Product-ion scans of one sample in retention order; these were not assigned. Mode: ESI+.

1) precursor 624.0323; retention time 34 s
393.970 4
477.989 5
540.005 12
558.014 4
622.029 100

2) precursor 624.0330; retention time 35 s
477.988 5
540.004 11
558.016 4
622.029 100

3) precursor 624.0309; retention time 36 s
393.971 4
475.993 4
477.988 7
540.005 14
558.014 4
622.029 100

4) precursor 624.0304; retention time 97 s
393.970 3
455.986 4
477.988 5
540.005 12
558.014 4
622.029 100

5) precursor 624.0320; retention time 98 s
393.970 3
477.988 5
540.004 11
558.014 4
622.029 100

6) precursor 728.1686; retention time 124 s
135.045 3
163.040 51
164.044 7
185.022 3
215.054 5
374.074 4
377.084 100
378.086 11
429.068 4
585.109 5

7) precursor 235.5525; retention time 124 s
117.035 11
135.046 9
145.030 15
151.005 8
152.986 14
163.039 100
164.042 9
167.001 8
213.007 32
231.016 29

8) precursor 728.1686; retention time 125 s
163.040 43
215.056 4
359.071 4
374.076 4
377.084 100
378.087 11
411.059 6
429.068 5

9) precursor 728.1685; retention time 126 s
163.040 28
164.042 8
215.052 9
377.083 100
378.083 15
411.054 5

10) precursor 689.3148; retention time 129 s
112.113 5
590.236 7
618.244 6
620.260 6
622.027 9
661.300 7
671.294 8
689.314 100

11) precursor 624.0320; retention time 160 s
393.971 3
477.987 5
540.004 12
558.015 5
622.029 100

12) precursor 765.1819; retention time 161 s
201.008 11
219.017 7
303.050 20
324.026 10
325.032 7
331.098 8
463.141 100
464.143 22
631.095 6
765.181 57

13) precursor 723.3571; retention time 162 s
193.051 16
222.113 100
250.106 25
252.123 32
293.185 54
510.258 45
531.314 17
691.329 17
721.341 24
723.356 34

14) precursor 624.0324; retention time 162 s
393.970 3
477.988 5
540.005 12
558.015 5
622.029 100

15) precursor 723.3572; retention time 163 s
193.050 12
222.113 100
223.116 9
250.108 16
252.123 18
293.186 34
510.260 23
531.314 14
721.343 17
723.356 34

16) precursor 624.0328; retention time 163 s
477.988 5
540.006 11
558.015 4
622.029 100

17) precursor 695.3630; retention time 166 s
221.128 8
222.113 100
223.116 10
293.187 43
294.188 10
303.050 5
457.235 6
531.316 9
693.346 23
695.362 97

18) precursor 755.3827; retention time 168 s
193.050 29
222.113 89
250.109 37
252.123 25
293.186 75
531.316 75
723.356 100
724.361 41
753.365 21
755.381 20

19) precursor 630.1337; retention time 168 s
219.018 25
303.050 100
324.023 23
331.101 53
334.064 16
340.996 20
377.017 36
395.025 28
419.032 16
420.027 19

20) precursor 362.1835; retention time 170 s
123.045 72
129.140 10
153.056 65
163.040 11
165.055 18
178.028 11
193.050 46
222.113 100
223.116 19
293.187 45

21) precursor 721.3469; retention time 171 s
221.131 9
222.113 100
250.107 18
252.124 35
293.186 74
323.196 14
531.315 27
689.317 25
690.318 13
721.349 37

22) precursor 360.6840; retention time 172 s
123.045 56
129.140 11
153.055 47
163.040 13
165.056 26
193.050 51
222.113 100
252.124 13
293.185 37
312.086 15

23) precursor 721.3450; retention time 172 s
193.050 50
222.113 91
250.107 49
252.123 30
293.185 100
531.316 98
532.319 20
689.314 24
719.319 15
721.342 60

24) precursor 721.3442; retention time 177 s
193.049 37
222.113 94
250.107 25
291.170 14
293.187 58
294.189 14
386.161 19
529.299 19
531.316 40
721.343 100

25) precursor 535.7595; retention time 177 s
112.076 15
145.049 9
412.319 9
456.197 17
526.755 100
527.256 48
527.759 39
528.260 15
528.766 8
535.762 11

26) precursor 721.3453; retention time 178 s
193.050 15
222.113 100
223.116 20
250.107 15
252.123 14
293.186 50
529.300 21
531.315 26
719.329 21
721.344 92

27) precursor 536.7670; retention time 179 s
112.077 10
414.335 10
456.699 5
457.202 8
526.755 17
527.254 13
527.763 100
528.264 50
528.765 20
529.266 6

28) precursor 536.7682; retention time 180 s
112.077 6
414.335 6
457.204 8
457.706 4
526.753 5
527.763 100
528.264 54
528.766 17
529.267 4

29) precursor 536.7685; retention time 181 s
112.077 5
145.050 4
161.133 4
414.335 7
457.204 19
457.707 7
527.763 100
528.264 51
528.765 21
529.265 5

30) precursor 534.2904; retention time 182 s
112.077 7
145.050 9
161.133 7
414.337 13
432.346 7
457.205 43
457.706 16
527.763 100
528.264 49
528.764 15

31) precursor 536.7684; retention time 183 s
161.132 9
255.212 10
414.337 10
457.205 48
457.705 27
458.210 12
527.763 100
528.263 61
528.765 19
529.266 9

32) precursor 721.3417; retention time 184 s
193.049 23
221.106 15
222.113 49
236.129 13
250.109 17
293.185 35
386.158 14
529.304 16
719.329 38
721.342 100

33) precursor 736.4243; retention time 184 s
162.128 1
193.050 1
222.112 4
293.188 2
321.178 2
734.365 2
736.425 100

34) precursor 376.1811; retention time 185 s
123.046 10
153.055 11
155.119 9
165.058 10
178.027 25
193.050 100
194.053 12
222.113 28
293.186 17
321.176 10

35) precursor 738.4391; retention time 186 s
193.048 2
222.110 3
250.106 1
736.423 18
738.439 100

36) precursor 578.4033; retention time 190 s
126.131 11
147.117 7
253.197 12
255.210 11
256.216 6
271.206 5
558.374 15
560.394 10
576.387 98
578.402 100

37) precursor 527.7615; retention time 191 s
253.198 8
414.332 11
456.195 12
456.699 7
457.203 8
457.710 6
518.760 10
519.766 6
520.256 5
527.762 100

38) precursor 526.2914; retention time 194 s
115.042 27
133.052 29
145.050 49
163.061 36
416.353 100
457.204 85
457.705 53
519.767 68
520.265 35
520.771 35

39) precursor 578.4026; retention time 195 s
114.095 5
145.101 5
161.136 5
255.212 16
273.221 6
435.274 8
560.392 9
561.391 6
576.386 8
578.402 100

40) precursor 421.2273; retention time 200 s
124.041 56
268.082 45
340.201 86
340.703 36
341.207 37
341.708 24
412.320 100
413.324 38
414.336 41
415.338 16

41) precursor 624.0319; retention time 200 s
393.970 4
475.993 4
477.988 5
540.006 12
558.015 4
622.029 100

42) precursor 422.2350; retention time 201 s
106.030 15
124.040 41
250.071 16
268.081 39
340.201 16
341.209 75
341.709 41
412.320 29
414.336 100
415.339 24

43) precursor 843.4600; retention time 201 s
97.030 5
303.050 11
841.444 22
843.462 100

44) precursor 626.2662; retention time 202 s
331.954 6
397.306 7
413.980 5
423.083 14
477.000 9
478.993 7
541.007 23
542.008 10
623.030 100
624.033 36

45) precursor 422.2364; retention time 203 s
106.030 13
109.030 5
124.041 32
250.072 8
268.082 35
341.210 76
341.710 29
342.213 9
414.336 100
415.339 24

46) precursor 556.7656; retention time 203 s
149.098 15
253.195 12
456.197 45
456.699 24
517.749 11
518.243 14
526.755 100
527.256 52
527.759 22
556.766 22

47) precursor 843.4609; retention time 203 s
162.130 2
222.110 2
268.086 2
303.050 2
841.444 3
843.461 100

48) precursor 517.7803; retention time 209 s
97.030 4
115.040 6
127.040 7
133.051 4
145.051 19
163.061 11
255.212 7
295.102 4
416.353 100
417.356 24

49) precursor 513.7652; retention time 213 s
145.051 11
163.060 8
255.211 10
414.339 8
416.351 57
417.350 10
442.198 11
504.761 10
505.257 7
513.766 100

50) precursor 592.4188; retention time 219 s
138.130 4
147.117 6
161.133 9
255.210 12
435.276 4
574.407 13
575.409 7
590.403 4
592.418 100

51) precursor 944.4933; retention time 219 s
941.461 5
942.487 11
944.496 100

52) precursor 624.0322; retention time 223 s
393.970 4
475.993 4
477.989 6
540.005 13
558.015 4
622.029 100

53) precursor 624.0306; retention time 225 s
393.970 4
475.993 3
477.989 5
540.005 13
558.014 5
622.029 100

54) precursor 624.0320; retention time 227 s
393.970 5
455.985 4
475.991 4
477.989 6
540.005 16
558.015 4
622.029 100

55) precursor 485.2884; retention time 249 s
209.132 16
227.142 38
319.241 13
337.250 66
338.254 19
412.283 100
413.283 44
430.293 33
431.288 16
470.286 25

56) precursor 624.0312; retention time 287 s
393.970 3
475.995 3
477.987 6
540.005 14
558.016 5
622.028 100

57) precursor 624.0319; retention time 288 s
393.968 3
455.986 3
475.992 3
477.988 6
540.005 13
558.015 5
622.029 100

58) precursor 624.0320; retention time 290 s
393.971 4
455.987 4
475.992 4
477.988 7
540.006 15
558.014 4
622.029 100

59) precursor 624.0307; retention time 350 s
393.971 5
455.986 4
477.988 6
540.006 15
558.016 6
622.029 100

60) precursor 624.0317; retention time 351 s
393.971 3
455.985 4
475.994 4
477.989 6
540.005 13
558.015 5
622.028 100

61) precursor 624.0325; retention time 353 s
393.971 4
455.989 3
475.994 4
477.988 7
540.005 14
558.015 6
622.029 100

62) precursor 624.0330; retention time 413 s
351.963 3
393.969 4
413.976 3
455.986 3
475.995 3
477.987 7
540.005 16
558.014 6
622.028 100

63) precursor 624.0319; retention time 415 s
393.970 3
455.985 5
475.993 4
477.989 8
540.005 13
558.015 5
622.029 100

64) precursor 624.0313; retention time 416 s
393.970 5
413.975 3
455.987 4
475.991 4
477.991 5
540.004 14
558.015 6
622.029 100

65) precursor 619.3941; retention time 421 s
331.956 13
351.960 11
393.968 24
413.976 14
415.972 12
455.986 25
475.988 12
477.988 44
540.004 100
558.014 41

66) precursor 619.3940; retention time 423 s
331.952 12
351.957 15
393.968 18
413.976 16
415.971 16
455.986 20
475.993 19
477.987 41
540.005 100
558.016 34

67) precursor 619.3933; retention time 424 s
289.944 12
331.955 20
393.972 25
413.976 13
415.971 18
455.987 18
475.992 31
477.987 37
540.005 100
558.016 37

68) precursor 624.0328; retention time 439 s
393.970 3
475.993 4
477.988 5
540.006 12
558.017 3
622.029 100
624.033 3

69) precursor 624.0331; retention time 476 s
393.971 4
475.993 4
477.989 6
540.005 13
558.015 5
622.029 100

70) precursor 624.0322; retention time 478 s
393.971 5
455.988 3
475.992 3
477.989 6
540.004 12
558.015 4
622.028 100

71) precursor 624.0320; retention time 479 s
475.991 3
477.988 6
540.005 12
558.016 4
622.029 100

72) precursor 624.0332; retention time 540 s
393.970 5
455.986 4
475.993 4
477.989 7
540.003 17
558.014 6
622.029 100

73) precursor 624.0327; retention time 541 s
477.988 8
540.006 13
558.016 5
622.029 100
624.035 3

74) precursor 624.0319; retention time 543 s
393.970 5
455.988 3
477.989 4
540.005 16
558.015 4
622.029 100

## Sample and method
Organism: Solanum lycopersicum
Instrument: maXis
Method: maXis QTOF, C18, positive mode
Material: petiole
Data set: 3D Nightshade MaXis
